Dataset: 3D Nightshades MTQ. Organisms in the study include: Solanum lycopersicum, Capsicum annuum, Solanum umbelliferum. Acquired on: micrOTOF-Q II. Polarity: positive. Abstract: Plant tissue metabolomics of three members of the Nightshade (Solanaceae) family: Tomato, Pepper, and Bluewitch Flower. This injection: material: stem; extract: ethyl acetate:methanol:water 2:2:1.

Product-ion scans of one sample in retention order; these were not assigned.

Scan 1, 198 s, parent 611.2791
245.0655 , 64
275.1995 , 32
287.0381 , 39
289.0541 , 999
290.0570 , 127
345.2416 , 395
346.2445 , 118
347.2542 , 42
567.3138 , 64

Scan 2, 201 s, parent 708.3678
96.0789 , 77
124.1130 , 559
125.1154 , 53
140.1066 , 37
142.1232 , 209
238.1466 , 92
239.1520 , 46
442.3357 , 999
443.3370 , 246
444.3479 , 208
445.3518 , 54
460.3432 , 122
461.3459 , 41

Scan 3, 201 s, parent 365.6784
91.0476 , 37
93.0685 , 50
96.0795 , 139
124.1108 , 829
125.1131 , 90
140.1042 , 75
142.1210 , 999
143.1258 , 52
167.0664 , 47
183.0902 , 42
236.1680 , 43
238.1440 , 165
239.1491 , 135
240.1470 , 49
276.2042 , 38
287.0375 , 272
289.0553 , 271
322.2487 , 40
347.2639 , 52
348.2534 , 38
362.2789 , 57
363.2626 , 53

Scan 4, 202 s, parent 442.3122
91.0494 , 36
93.0664 , 113
124.1108 , 944
125.1170 , 151
142.1219 , 999
143.1263 , 107
238.1451 , 296
239.1514 , 218

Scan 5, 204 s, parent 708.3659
93.0671 , 37
96.0788 , 145
121.0965 , 34
124.1115 , 999
125.1155 , 87
140.1065 , 44
142.1219 , 356
143.1243 , 47
238.1447 , 146
239.1506 , 73
388.1591 , 58
390.1757 , 36
442.3320 , 691
443.3359 , 260
444.3470 , 350
445.3555 , 92
460.3417 , 135
461.3447 , 41
664.4033 , 44

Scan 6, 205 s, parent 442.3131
93.0690 , 160
94.0695 , 73
124.1116 , 956
125.1167 , 110
135.0346 , 53
137.0987 , 39
142.1227 , 999
143.1241 , 50
149.0516 , 39
223.1586 , 67
238.1428 , 270
239.1568 , 206
266.2136 , 54
301.1254 , 54
336.1390 , 57
358.2488 , 41
402.0516 , 54
440.3206 , 121

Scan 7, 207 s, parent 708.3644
93.0672 , 40
96.0796 , 119
124.1110 , 966
125.1162 , 67
127.0347 , 44
133.1006 , 59
140.1035 , 86
142.1222 , 216
238.1453 , 134
239.1527 , 50
363.0962 , 101
365.1053 , 208
442.3322 , 999
443.3359 , 280
444.3460 , 517
445.3563 , 189
446.3587 , 65
452.2626 , 49
460.3433 , 207
461.3424 , 114
664.4083 , 61
666.4106 , 48

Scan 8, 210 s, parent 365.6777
91.0549 , 82
93.0662 , 88
94.0728 , 45
96.0781 , 168
110.0983 , 114
124.1107 , 731
125.1155 , 133
127.0266 , 48
140.1070 , 56
175.0367 , 43
183.1158 , 59
203.0563 , 46
223.1581 , 351
236.1775 , 67
271.0330 , 103
287.0458 , 101
289.0544 , 999
341.2041 , 58
343.6990 , 221
362.2661 , 306
363.1794 , 72
363.2764 , 295

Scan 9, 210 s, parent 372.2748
91.0527 , 39
93.0658 , 87
109.0682 , 60
124.1113 , 999
140.1009 , 93
141.0993 , 39
149.1264 , 57
223.1602 , 328
224.1564 , 90
262.1309 , 55
324.2173 , 36

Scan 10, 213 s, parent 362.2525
110.0921 , 384
167.0578 , 999
311.7025 , 584

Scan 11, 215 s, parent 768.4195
96.0785 , 73
119.0814 , 89
124.1098 , 999
125.1152 , 70
177.0546 , 71
207.0740 , 63
223.1614 , 81
238.1498 , 70
342.1009 , 62
358.2690 , 119
360.2856 , 96
426.3373 , 807
427.3374 , 282
428.3498 , 423
429.3556 , 201
442.3316 , 132
444.3408 , 471
445.3521 , 129
446.3556 , 73
505.3085 , 92
690.4227 , 108
727.3770 , 197

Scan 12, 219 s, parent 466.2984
159.1177 , 32
199.1474 , 72
209.1342 , 97
211.1510 , 36
213.1638 , 89
223.1490 , 48
225.1620 , 36
227.1519 , 137
228.1539 , 37
229.1534 , 39
241.1823 , 48
293.2283 , 33
295.2281 , 36
309.2567 , 70
319.2433 , 351
320.2466 , 80
337.2543 , 756
338.2562 , 198
412.2863 , 999
413.2898 , 370
414.2915 , 51
430.2972 , 77

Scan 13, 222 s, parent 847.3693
118.0635 , 196
120.0801 , 585
136.0743 , 212
146.0598 , 669
243.1149 , 184
265.1311 , 216
268.1658 , 342
270.1145 , 188
274.1555 , 228
282.1144 , 203
291.1156 , 370
293.1297 , 403
300.1356 , 999
301.1407 , 174
309.1275 , 447
329.1529 , 208
355.1316 , 257
388.1690 , 186
417.1864 , 241
429.1796 , 174
474.2039 , 209
628.2831 , 245

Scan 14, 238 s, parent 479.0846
122.0661 , 42
124.1108 , 127
265.0775 , 51
306.1560 , 71
315.1940 , 999
316.1952 , 295
317.1133 , 51
476.2509 , 71
477.2472 , 305

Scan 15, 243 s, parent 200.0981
106.0642 , 234
107.0693 , 150
108.0424 , 125
109.0495 , 999
167.0870 , 43
185.0833 , 57
186.0891 , 56

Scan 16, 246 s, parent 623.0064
227.9342 , 95
245.9400 , 128
247.9420 , 103
267.9435 , 124
269.9433 , 122
274.9398 , 116
289.9508 , 203
290.9311 , 112
309.9567 , 136
329.9611 , 85
331.9525 , 208
351.9646 , 114
393.9710 , 245
411.9840 , 94
413.9720 , 193
415.9708 , 170
455.9863 , 211
475.9950 , 263
477.9927 , 575
540.0071 , 999
541.0123 , 136
558.0220 , 306

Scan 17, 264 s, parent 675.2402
365.1035 , 59
483.1585 , 68
497.1843 , 232
498.1884 , 202
499.1913 , 66
501.1698 , 61
511.1986 , 114
528.1674 , 67
557.2029 , 140
559.2081 , 67
615.2002 , 56
616.2175 , 145
631.2361 , 73
643.2377 , 459
644.2446 , 999
645.2502 , 464
646.2545 , 241
657.2548 , 456
658.2621 , 280
659.2707 , 126
660.2339 , 62
673.3481 , 90

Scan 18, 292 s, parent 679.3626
91.0504 , 99
95.0804 , 101
105.0656 , 68
107.0795 , 78
109.0975 , 103
123.1133 , 81
133.1010 , 79
147.1164 , 71
161.1258 , 38
176.1518 , 51
221.1907 , 37
245.2246 , 415
246.2333 , 86
263.2388 , 750
264.2411 , 261
265.2453 , 71
301.0706 , 125
302.0839 , 44
337.2725 , 999
338.2770 , 340
339.2753 , 59
355.2755 , 41

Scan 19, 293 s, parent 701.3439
194.1005 , 470
360.6703 , 573
382.2237 , 529
421.1385 , 543
539.3116 , 999
540.3251 , 705
665.7169 , 558

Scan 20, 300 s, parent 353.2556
91.0526 , 166
93.0693 , 151
95.0833 , 274
105.0664 , 119
107.0846 , 175
109.0996 , 209
117.0656 , 107
119.0836 , 141
121.0993 , 344
131.0858 , 184
133.0987 , 107
135.1162 , 182
145.0985 , 160
147.1159 , 77
149.1317 , 115
159.1176 , 76
173.1333 , 77
243.2103 , 207
244.2091 , 92
261.2218 , 999
262.2251 , 132
335.2564 , 99

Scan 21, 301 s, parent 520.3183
97.0947 , 42
107.0781 , 42
121.0973 , 40
125.0014 , 56
149.1338 , 68
184.0717 , 999
185.0738 , 52
244.2113 , 111
258.1050 , 35
261.2197 , 148
262.2257 , 260
311.1404 , 49
319.2279 , 38
335.2669 , 34
336.2552 , 101
337.2713 , 92
369.1463 , 51
406.3308 , 42
502.3349 , 60

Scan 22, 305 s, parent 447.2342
91.0500 , 37
93.0657 , 33
95.0844 , 67
105.0671 , 36
107.0854 , 44
112.9988 , 243
121.0996 , 67
169.0254 , 31
261.2230 , 59
317.2456 , 40
335.2587 , 999
336.2640 , 240

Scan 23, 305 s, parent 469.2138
93.0653 , 88
95.0827 , 58
105.0670 , 32
107.0845 , 107
109.1020 , 117
119.0810 , 44
121.1059 , 34
134.9788 , 75
145.0971 , 50
209.0168 , 77
260.1617 , 38
261.2105 , 32
317.1768 , 40
318.1848 , 48
335.2590 , 999
336.2612 , 263
337.2755 , 37
338.2557 , 38
357.2416 , 91
358.2447 , 34
375.2424 , 65

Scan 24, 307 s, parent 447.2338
91.0505 , 73
93.0658 , 53
107.0848 , 44
109.0965 , 30
112.9983 , 474
123.1142 , 34
131.0806 , 31
135.1117 , 43
169.0255 , 125
261.2238 , 143
335.2598 , 999
336.2614 , 182
337.2607 , 36

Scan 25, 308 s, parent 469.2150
93.0659 , 72
109.1022 , 91
121.1033 , 56
126.0644 , 65
134.9799 , 93
173.1251 , 65
209.0164 , 167
225.0068 , 61
335.2557 , 999
336.2663 , 176
349.1929 , 59
357.2454 , 100
375.2538 , 124
376.2655 , 102
437.2055 , 87
451.2342 , 109
452.1647 , 59

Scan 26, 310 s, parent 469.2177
155.0056 , 262
163.1080 , 376
176.9925 , 209
209.0165 , 338
313.2680 , 204
317.1667 , 176
335.2584 , 999
336.2603 , 314
357.2556 , 124
375.2553 , 385
376.2524 , 171
437.1924 , 147
452.2194 , 204

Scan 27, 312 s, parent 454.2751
282.2799 , 114
283.2812 , 37
313.2756 , 999
314.2787 , 250
315.2797 , 42

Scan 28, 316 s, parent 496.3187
104.1055 , 311
124.9995 , 138
184.0741 , 999
185.0762 , 73
258.1087 , 49
313.2741 , 96
478.3269 , 93

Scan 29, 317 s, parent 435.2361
95.0840 , 61
98.9823 , 126
109.0989 , 61
119.0851 , 32
142.1260 , 38
147.1197 , 41
155.0134 , 113
161.1379 , 31
245.2331 , 38
263.2405 , 94
264.2302 , 75
275.1280 , 33
319.2562 , 31
337.2740 , 999
338.2744 , 151
359.1717 , 36

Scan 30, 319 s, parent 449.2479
95.0833 , 43
112.9994 , 207
169.0278 , 34
263.2394 , 46
337.2756 , 999
338.2774 , 227
339.2811 , 48

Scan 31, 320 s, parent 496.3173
104.1052 , 177
109.1081 , 39
119.0818 , 71
127.0369 , 85
133.1003 , 65
135.1214 , 113
184.0747 , 788
185.0753 , 46
213.0006 , 42
215.1803 , 71
248.1706 , 57
258.1059 , 71
263.2435 , 127
313.2789 , 136
321.2260 , 81
323.2487 , 42
337.2751 , 999
338.2783 , 132
365.2586 , 104
419.2549 , 65
478.3298 , 118
493.2346 , 177

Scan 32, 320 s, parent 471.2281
93.0649 , 32
95.0828 , 42
134.9796 , 124
263.2374 , 46
337.2735 , 999
338.2770 , 236
339.2776 , 34
359.2529 , 53
360.2637 , 40
377.2658 , 52

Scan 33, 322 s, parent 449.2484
95.0831 , 42
109.0995 , 32
112.9989 , 173
263.2400 , 48
337.2749 , 999
338.2781 , 203
339.2805 , 42

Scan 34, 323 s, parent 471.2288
134.9797 , 71
337.2738 , 999
338.2782 , 196
339.2786 , 35
359.2570 , 35

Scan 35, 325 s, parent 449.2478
95.0828 , 38
109.0989 , 32
112.9978 , 162
169.0255 , 44
263.2407 , 43
337.2752 , 999
338.2773 , 229

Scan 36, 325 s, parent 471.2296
91.0477 , 34
95.0815 , 43
109.0995 , 37
121.1008 , 35
134.9801 , 149
263.2394 , 49
337.2743 , 999
338.2782 , 180
359.2592 , 85
360.2599 , 35
377.2670 , 57

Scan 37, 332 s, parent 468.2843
95.0861 , 73
109.0979 , 36
112.9986 , 214
150.9490 , 40
169.0226 , 78
209.0197 , 75
263.2360 , 82
319.2015 , 36
327.2877 , 73
328.2949 , 59
337.2763 , 999
338.2855 , 125
359.2760 , 66
371.7357 , 53
377.2738 , 74
378.2737 , 37
439.2204 , 38
453.2351 , 119
455.1811 , 40

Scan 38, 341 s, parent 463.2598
127.0154 , 216
243.0933 , 149
279.1076 , 138
337.2739 , 999
338.2787 , 633
340.2834 , 127
415.1724 , 116
461.2998 , 261

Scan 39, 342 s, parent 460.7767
98.9795 , 230
229.1565 , 199
325.2755 , 141
337.2700 , 999
338.2768 , 371
339.2830 , 486
459.2595 , 319

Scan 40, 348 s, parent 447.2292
134.9823 , 171
206.9719 , 39
209.0148 , 156
257.2439 , 103
299.0599 , 89
313.2766 , 999
314.2795 , 318
315.2784 , 110
335.2557 , 44
337.2719 , 91
339.2217 , 51
353.2704 , 222
354.2663 , 82
415.2202 , 141
429.2443 , 177
430.2360 , 68
431.2658 , 51

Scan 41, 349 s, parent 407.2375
112.9978 , 999
139.0194 , 65
169.0287 , 495
170.0433 , 82
283.2744 , 41

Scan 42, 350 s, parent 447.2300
134.9831 , 55
209.0193 , 130
245.2370 , 139
257.2509 , 104
313.2744 , 999
314.2798 , 282
315.2705 , 126
337.2811 , 212
353.2711 , 298
380.8460 , 60
389.2943 , 84
415.2305 , 152
429.2415 , 112

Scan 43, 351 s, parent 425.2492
112.9988 , 495
169.0248 , 137
313.2767 , 999
314.2809 , 181
315.2876 , 33

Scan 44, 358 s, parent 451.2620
93.0678 , 42
109.0985 , 55
111.1217 , 33
112.9993 , 177
121.1022 , 46
135.1159 , 71
149.1341 , 33
169.0230 , 73
210.0239 , 64
265.2510 , 48
337.2827 , 51
339.2906 , 999
340.2945 , 241

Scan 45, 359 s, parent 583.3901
93.0689 , 97
105.0688 , 92
119.0865 , 131
121.0967 , 116
133.1029 , 92
135.1160 , 98
145.1043 , 150
157.0981 , 109
159.1149 , 96
161.0972 , 110
165.0884 , 143
183.1171 , 179
195.1174 , 105
197.1320 , 140
203.1469 , 99
209.1325 , 96
221.1510 , 174
251.1702 , 102
285.1885 , 120
425.3086 , 112
491.3527 , 999
492.3557 , 488

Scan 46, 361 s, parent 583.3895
107.0805 , 128
119.0836 , 227
121.0970 , 95
133.1002 , 114
137.0932 , 117
145.1005 , 139
157.0986 , 131
159.1137 , 91
183.1156 , 139
195.1212 , 128
203.1420 , 114
209.1278 , 92
221.1438 , 103
225.1622 , 119
227.1425 , 108
235.1494 , 84
263.1765 , 90
265.1876 , 87
285.1921 , 88
425.2970 , 146
491.3497 , 999
492.3510 , 335

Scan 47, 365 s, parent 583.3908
105.0704 , 154
109.1012 , 158
119.0844 , 303
123.0822 , 202
131.0879 , 169
143.0836 , 327
145.1020 , 249
151.0792 , 132
157.1007 , 150
158.1091 , 150
159.1173 , 147
165.0963 , 295
183.1107 , 137
185.1329 , 178
187.1487 , 143
197.1282 , 132
207.1297 , 143
221.1550 , 405
286.1904 , 132
299.1970 , 130
491.3509 , 999
492.3530 , 713

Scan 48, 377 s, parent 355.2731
91.0490 , 170
93.0668 , 297
95.0836 , 944
96.0857 , 122
105.0717 , 233
107.0851 , 422
109.1002 , 810
119.0858 , 209
121.0978 , 177
123.1155 , 394
133.0988 , 243
135.1138 , 209
147.1142 , 170
151.1485 , 92
161.1317 , 161
175.1470 , 140
245.2298 , 570
246.2283 , 141
263.2411 , 999
264.2452 , 347
337.2732 , 657
338.2813 , 266

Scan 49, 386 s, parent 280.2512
91.0517 , 156
93.0656 , 182
95.0830 , 999
96.0858 , 74
98.0654 , 54
105.0678 , 95
107.0844 , 170
109.0990 , 671
110.1038 , 117
119.0846 , 58
121.1019 , 107
123.1142 , 186
131.0819 , 108
132.0855 , 62
133.1008 , 192
135.1110 , 118
145.0994 , 118
147.1164 , 63
161.1344 , 64
240.2727 , 73
243.2086 , 98
262.2242 , 102

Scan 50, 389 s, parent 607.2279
419.2294 , 36
446.2105 , 103
447.2179 , 107
473.2088 , 39
474.2092 , 153
475.2167 , 118
476.2204 , 51
487.2124 , 40
491.2082 , 67
501.2335 , 46
506.2312 , 38
519.2403 , 530
520.2422 , 185
521.2446 , 43
547.2345 , 999
548.2352 , 426
549.2381 , 87
561.2493 , 61
579.2609 , 917
580.2670 , 379
581.2680 , 94
589.2429 , 40

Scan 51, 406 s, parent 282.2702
91.0496 , 304
93.0675 , 495
95.0824 , 440
97.0954 , 624
100.0719 , 604
107.0828 , 786
109.0984 , 328
111.0814 , 474
114.0906 , 492
121.1012 , 568
125.0951 , 191
128.1071 , 165
135.1161 , 388
139.1104 , 104
142.1574 , 104
149.1243 , 128
240.2694 , 999
241.2744 , 140
247.2416 , 467
264.2726 , 218
265.2550 , 448
266.2538 , 120

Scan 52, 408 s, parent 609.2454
446.2505 , 52
474.2339 , 52
475.2101 , 243
476.2144 , 89
485.2178 , 57
487.2143 , 56
488.2145 , 79
493.2313 , 50
501.2241 , 71
502.2296 , 197
503.2425 , 121
504.2421 , 63
530.2265 , 53
531.2344 , 75
534.2220 , 71
547.2310 , 916
548.2356 , 815
549.2467 , 222
550.2574 , 116
559.2352 , 69
591.2659 , 56
607.2532 , 999

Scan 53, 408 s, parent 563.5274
97.0959 , 80
111.1106 , 36
121.1006 , 37
125.0985 , 35
135.1152 , 72
149.1324 , 37
247.2423 , 209
248.2495 , 39
265.2542 , 329
266.2571 , 48
282.2808 , 999
283.2830 , 176

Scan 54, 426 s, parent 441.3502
147.1116 , 666
189.1688 , 680
191.1698 , 999
439.3359 , 463

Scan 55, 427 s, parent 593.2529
431.4476 , 41
447.4896 , 65
459.4951 , 43
460.5084 , 129
461.5138 , 132
462.5174 , 56
473.5213 , 34
492.5465 , 55
505.5326 , 144
533.5799 , 999
534.5824 , 384
535.5885 , 76
564.5764 , 77
565.6226 , 92
566.6277 , 37

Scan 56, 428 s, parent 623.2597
476.5068 , 208
478.2832 , 252
531.5628 , 611
532.5593 , 479
535.5581 , 522
536.5716 , 183
540.3362 , 360
545.5854 , 686
546.5909 , 305
547.5749 , 250
549.5825 , 535
550.5892 , 220
559.5740 , 561
560.5788 , 240
561.5901 , 235
563.5986 , 286
564.6027 , 197
565.7055 , 507
566.7093 , 239
591.6182 , 999
592.6221 , 367
621.6459 , 402

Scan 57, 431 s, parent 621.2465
446.7498 , 36
447.7598 , 49
474.7806 , 52
475.7879 , 68
487.8015 , 39
533.9008 , 224
534.9021 , 83
561.9310 , 999
562.9339 , 315
563.9358 , 61
589.9567 , 42
593.9954 , 350
594.9980 , 129

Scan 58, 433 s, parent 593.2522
460.5045 , 61
461.5109 , 67
505.5327 , 30
533.5797 , 999
534.5818 , 376
535.5837 , 52
565.6204 , 44

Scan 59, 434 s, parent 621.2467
332.1598 , 58
394.2165 , 43
447.4923 , 60
474.4958 , 115
475.5032 , 100
476.2833 , 47
476.5103 , 41
478.2764 , 85
487.5068 , 66
501.5373 , 64
533.5755 , 271
534.5788 , 64
540.3326 , 171
558.3512 , 71
561.5880 , 999
562.5938 , 403
563.5995 , 75
565.7010 , 72
589.6012 , 74
593.6370 , 406
594.6390 , 206
595.6437 , 42

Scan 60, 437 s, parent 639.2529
465.5124 , 101
466.5202 , 35
479.5393 , 34
480.5406 , 138
481.5415 , 60
503.5497 , 72
521.5715 , 90
522.5753 , 35
537.5775 , 31
565.5854 , 999
566.5894 , 356
567.5925 , 96
580.6180 , 172
581.6227 , 80
607.6192 , 49
608.6309 , 40
